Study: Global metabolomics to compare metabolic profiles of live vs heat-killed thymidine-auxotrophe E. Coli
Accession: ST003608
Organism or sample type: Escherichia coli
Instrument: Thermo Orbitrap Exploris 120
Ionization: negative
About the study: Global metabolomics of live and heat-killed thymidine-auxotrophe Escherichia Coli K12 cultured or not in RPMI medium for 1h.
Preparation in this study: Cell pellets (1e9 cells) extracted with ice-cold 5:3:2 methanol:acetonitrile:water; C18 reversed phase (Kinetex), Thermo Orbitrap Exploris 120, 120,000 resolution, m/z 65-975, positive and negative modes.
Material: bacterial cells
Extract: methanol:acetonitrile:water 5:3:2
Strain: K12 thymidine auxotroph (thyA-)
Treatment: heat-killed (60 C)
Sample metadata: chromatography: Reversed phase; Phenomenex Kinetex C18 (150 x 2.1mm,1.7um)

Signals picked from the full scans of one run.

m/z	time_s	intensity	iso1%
97.328	154	2.2e5	-
365.229	154	1.3e5	-
156.945	154	1.0e5	-
680.477	154	9.4e4	-
80.166	154	2.4e5	-
145.027	154	1.1e5	-
819.412	154	4.9e5	48
509.386	154	3.1e5	-
179.873	154	2.2e5	-
351.231	154	1.4e5	-
366.284	154	1.3e5	-
365.295	154	1.2e5	-
551.363	154	9.5e4	-
83.025	154	6.0e5	-
587.323	154	1.6e5	-
180.034	154	1.4e5	-
185.075	154	1.2e5	-
128.035	154	1.2e5	-
199.007	154	1.1e5	-
82.834	155	3.5e5	-
777.445	155	2.5e5	50
349.073	155	1.6e5	-
80.975	155	1.3e5	-
704.595	155	1.2e5	-
82.945	155	1.1e5	-
248.973	155	2.3e5	-
466.310	155	1.5e5	-
400.255	155	1.3e5	-
657.457	155	1.1e5	-
132.900	155	6.4e5	-
389.326	155	4.4e5	-
539.326	155	1.3e5	-
539.390	155	1.2e5	-
417.172	155	8.0e4	-
486.274	155	5.4e5	-
509.384	155	3.7e5	-
602.357	155	2.2e5	-
641.572	155	2.0e5	-
509.330	155	1.9e5	-
91.816	155	1.5e5	-
396.296	155	1.0e5	-
426.187	156	1.1e5	-
827.566	156	9.1e4	-
524.220	156	8.7e4	-
82.293	156	7.5e4	-
674.477	156	3.5e5	-
708.591	156	1.9e5	-
691.512	156	1.7e5	-
241.217	156	1.5e5	-
460.258	156	1.4e5	-
149.995	156	1.1e5	-
481.116	156	1.1e5	-
127.341	156	1.6e5	-
160.911	156	1.4e5	-
536.406	156	1.4e5	-
375.302	156	1.3e5	-
779.571	156	8.2e4	-
393.312	156	7.9e4	-
389.296	157	3.9e5	-
347.262	157	1.4e5	-
422.150	157	8.8e4	-
403.325	157	1.8e5	-
575.248	157	1.7e5	-
248.582	157	1.4e5	-
489.265	157	1.1e5	-
91.317	157	3.6e5	-
535.402	157	3.2e5	-
389.330	157	1.8e5	-
457.275	157	1.7e5	-
465.282	157	1.3e5	-
91.816	157	1.2e5	-
405.286	157	1.0e5	-
577.246	157	9.7e4	-
818.488	157	2.9e5	56
718.530	157	1.9e5	-
469.293	157	1.6e5	-
618.484	157	1.6e5	-
766.658	157	1.5e5	-
615.371	157	1.1e5	-
375.070	157	1.0e5	-
134.866	158	1.6e5	-
403.289	158	1.2e5	-
411.234	158	1.2e5	-
675.480	158	1.1e5	-
526.377	158	8.8e4	-
169.389	158	7.7e4	-
681.553	158	6.2e5	-
587.356	158	3.6e5	-
504.211	158	3.3e5	-
703.596	158	2.1e5	-
275.072	158	1.4e5	-
650.305	158	1.1e5	-
566.247	158	8.0e4	-
564.345	158	2.2e5	-
635.475	158	2.1e5	-
573.322	158	1.6e5	-
519.240	158	1.3e5	-
838.553	158	1.1e5	-
467.299	158	1.1e5	-
126.905	158	1.0e5	-
72.607	158	7.2e4	-
323.190	158	2.9e5	-
714.428	158	1.5e5	-
127.897	158	1.1e5	-
396.296	158	9.1e4	-
509.342	159	1.9e5	-
65.014	159	1.2e5	-
704.594	159	1.0e5	-
731.487	159	9.4e4	-
625.213	159	9.3e4	-
760.511	159	8.5e4	-
156.945	159	7.6e4	-
128.035	159	1.5e5	-
413.231	159	1.3e5	-
309.174	159	1.3e5	-
91.816	159	1.2e5	-
710.598	159	1.2e5	-
759.508	159	1.1e5	-
820.488	159	8.2e4	-
248.582	159	1.8e5	-
551.363	159	1.5e5	-
779.572	159	1.3e5	-
680.478	159	9.3e4	-
136.899	159	7.4e4	-
389.325	159	3.6e5	-
127.341	160	1.7e5	-
662.477	160	1.3e5	-
341.181	160	1.1e5	-
298.156	160	1.1e5	-
136.026	160	9.4e4	-
108.902	160	8.7e4	-
81.959	160	7.0e4	-
443.222	160	2.6e5	-
135.042	160	2.3e5	-
97.328	160	1.8e5	-
338.237	160	1.6e5	-
81.847	160	1.5e5	-
538.397	160	1.2e5	-
480.310	160	5.4e5	27
299.259	160	2.6e5	-
335.236	160	1.9e5	-
429.245	160	1.7e5	-
701.147	160	1.5e5	-
91.816	160	1.4e5	-
110.811	160	1.0e5	-
127.841	160	9.7e4	-
367.238	160	8.8e4	-
573.331	160	8.5e4	-
727.610	161	5.1e5	53
493.302	161	2.0e5	-
291.191	161	1.9e5	-
657.455	161	1.8e5	-
895.797	161	1.8e5	-
448.239	161	1.8e5	-
501.247	161	1.4e5	-
756.551	161	9.8e4	-
526.378	161	9.4e4	-
109.016	161	7.7e4	-
289.194	161	6.3e5	-
91.317	161	3.6e5	-
509.385	161	3.2e5	-
134.897	161	2.3e5	-
202.970	161	1.9e5	-
138.890	161	1.9e5	-
171.832	161	1.8e5	-
65.482	161	1.3e5	-
288.073	161	1.3e5	-
309.174	161	1.3e5	-
755.547	161	1.1e5	-
380.247	161	9.8e4	-
492.193	161	9.5e4	-
525.338	161	9.2e4	-
489.265	161	8.7e4	-
154.869	161	7.2e4	-
700.492	161	5.1e5	-
661.490	161	5.0e5	48
587.324	161	1.2e5	-
792.574	161	1.1e5	-
624.216	161	8.6e4	-
707.487	162	6.0e5	46
482.334	162	2.0e5	-
759.509	162	1.7e5	-
721.572	162	1.5e5	-
547.235	162	1.4e5	-
339.327	162	1.1e5	-
592.336	162	8.3e4	-
704.515	162	6.8e4	-
365.253	162	5.1e5	25
742.539	162	4.0e5	-
147.959	162	1.8e5	-
97.328	162	1.5e5	-
407.060	162	1.2e5	-
725.284	162	9.9e4	-
389.329	162	2.1e5	-
162.866	162	1.5e5	-
362.282	162	1.4e5	-
145.027	162	9.5e4	-
81.624	162	8.2e4	-
730.602	162	7.0e5	-
167.837	162	4.0e5	-
365.284	162	3.5e5	-
726.588	162	2.9e5	-
443.222	162	2.2e5	-
127.341	162	1.9e5	-
728.523	162	1.8e5	-
118.016	162	1.8e5	-
91.567	162	8.1e4	-
681.544	163	4.8e5	-
83.025	163	1.4e5	-
94.981	163	1.3e5	-
754.550	163	1.1e5	-
701.496	163	2.4e5	-
97.328	163	1.6e5	-
507.203	163	1.2e5	-
341.167	163	1.2e5	-
545.238	163	2.8e5	-
337.018	163	2.3e5	-
523.341	163	2.1e5	-
743.543	163	2.1e5	-
666.318	163	1.9e5	-
611.329	163	1.9e5	-
677.587	163	1.5e5	-
734.436	163	1.3e5	-
391.289	163	1.2e5	-
669.298	163	1.1e5	-
81.959	163	7.8e4	-
117.020	163	7.0e4	-
418.344	164	1.3e5	-
375.070	164	1.1e5	-
377.299	164	2.7e5	-
344.170	164	9.4e4	-
579.358	164	1.5e5	-
97.328	164	1.3e5	-
91.816	164	1.3e5	-
527.254	164	1.2e5	-
693.544	164	1.1e5	-
794.580	164	1.9e5	-
368.248	164	1.4e5	-
174.042	164	1.2e5	-
411.234	164	1.1e5	-
166.994	164	1.0e5	-
729.527	164	9.9e4	-
110.811	164	9.9e4	-
642.575	164	9.6e4	-
348.267	165	2.2e5	-
538.397	165	1.4e5	-
615.371	165	1.4e5	-
149.995	165	1.3e5	-
256.236	165	1.1e5	-
80.975	165	1.1e5	-
423.145	165	8.5e4	-
82.293	165	7.8e4	-
81.624	165	7.1e4	-
796.587	165	2.1e5	-
691.565	165	1.9e5	-
279.233	165	1.7e5	-
525.357	165	1.6e5	-
798.592	165	1.5e5	-
529.297	165	1.5e5	-
338.237	165	1.4e5	-
719.565	165	1.3e5	-
519.240	165	1.2e5	-
834.578	165	1.1e5	-
389.331	165	1.1e5	-
792.573	165	8.2e4	-
377.086	165	2.6e5	-
112.015	165	1.7e5	-
559.308	165	1.2e5	-
366.252	165	1.1e5	-
97.328	165	1.4e5	-
75.009	165	1.3e5	-
103.040	165	9.0e4	-
745.503	166	5.3e5	49
454.274	166	1.4e5	-
91.816	166	1.2e5	-
261.985	166	1.2e5	-
815.494	166	1.1e5	-
144.032	166	8.2e4	-
526.203	166	7.5e4	-
101.024	166	7.0e4	-
586.362	166	2.8e5	-
365.292	166	1.7e5	-
591.343	166	1.3e5	-
484.331	166	1.3e5	-
187.098	166	1.1e5	-
418.344	166	1.0e5	-
379.082	166	1.0e5	-
425.071	166	1.0e5	-
526.377	166	9.8e4	-
652.518	166	9.8e4	-
492.192	166	8.6e4	-
509.342	166	2.2e5	-
833.427	166	2.0e5	61
365.235	166	1.1e5	-
88.004	166	1.0e5	-
773.634	166	9.9e4	-
791.403	167	1.1e5	-
771.518	167	1.0e5	-
657.459	167	8.2e4	-
391.262	167	3.6e5	32
81.612	167	3.3e5	-
765.656	167	7.8e4	-
348.095	167	7.4e4	-
137.892	167	4.3e5	-
571.112	167	3.8e5	26
791.461	167	3.4e5	48
383.257	167	3.2e5	-
341.044	167	2.1e5	-
365.289	167	1.7e5	-
422.150	167	1.6e5	-
299.045	167	1.2e5	-
127.841	167	8.5e4	-
134.011	167	7.9e4	-
91.567	167	7.6e4	-
770.626	167	1.9e5	-
381.240	167	1.1e5	-
618.484	167	9.7e4	-
489.265	167	8.6e4	-
680.478	167	8.6e4	-
94.981	167	8.3e4	-
746.453	167	8.0e4	-
481.302	167	7.7e4	-
369.268	168	6.4e5	14
160.868	168	2.3e5	-
460.258	168	1.3e5	-
378.294	168	1.1e5	-
367.288	168	7.4e4	-
693.572	168	2.2e5	-
127.341	168	1.7e5	-
591.343	168	1.6e5	-
288.073	168	1.4e5	-
493.188	168	1.3e5	-
70.946	168	1.2e5	-
407.061	168	1.1e5	-
97.328	168	1.1e5	-
337.205	168	1.1e5	-
592.336	168	1.0e5	-
382.264	168	7.8e4	-
110.899	168	6.9e4	-
395.293	168	4.3e5	-
251.096	168	2.0e5	-
425.186	168	2.0e5	-
344.170	168	1.9e5	-
501.230	168	1.9e5	-
266.151	168	1.4e5	-
701.539	168	1.4e5	-
281.129	168	1.1e5	-
366.222	168	8.4e4	-
571.513	169	4.5e5	41
126.905	169	1.2e5	-
827.566	169	1.1e5	-
351.069	169	9.7e4	-
603.352	169	2.4e5	-
523.217	169	8.1e4	-
110.811	169	6.8e4	-
369.268	169	7.1e5	-
539.391	169	1.8e5	-
547.235	169	1.6e5	-
669.298	169	1.6e5	-
160.869	169	1.0e5	-
65.014	169	9.3e4	-
173.829	169	7.7e4	-
764.650	169	7.3e4	-
123.902	169	6.2e5	-
389.292	169	4.3e5	-
389.326	169	2.5e5	-
765.344	169	2.3e5	-
677.586	169	1.6e5	-
650.305	169	1.3e5	-
510.342	169	1.1e5	-
527.254	169	1.1e5	-
137.011	169	7.1e4	-
493.313	170	1.1e5	-
363.249	170	9.5e4	-
96.020	170	9.0e4	-
538.378	170	8.2e4	-
681.544	170	5.5e5	-
703.591	170	1.7e5	-
448.239	170	1.7e5	-
91.816	170	1.3e5	-
587.324	170	1.1e5	-
299.045	170	8.1e4	-
719.346	170	6.9e4	-
327.180	170	8.2e4	-
134.897	171	1.8e5	-
729.526	171	8.9e4	-
218.941	171	7.7e4	-
83.025	171	5.8e5	-
798.592	171	1.7e5	-
365.292	171	1.5e5	-
377.298	171	1.4e5	-
187.098	171	7.2e4	-
149.995	171	1.5e5	-
248.582	171	1.5e5	-
91.816	171	1.3e5	-
127.897	171	1.2e5	-
701.540	171	1.2e5	-
156.945	171	1.1e5	-
559.308	171	9.0e4	-
280.047	171	1.2e5	-
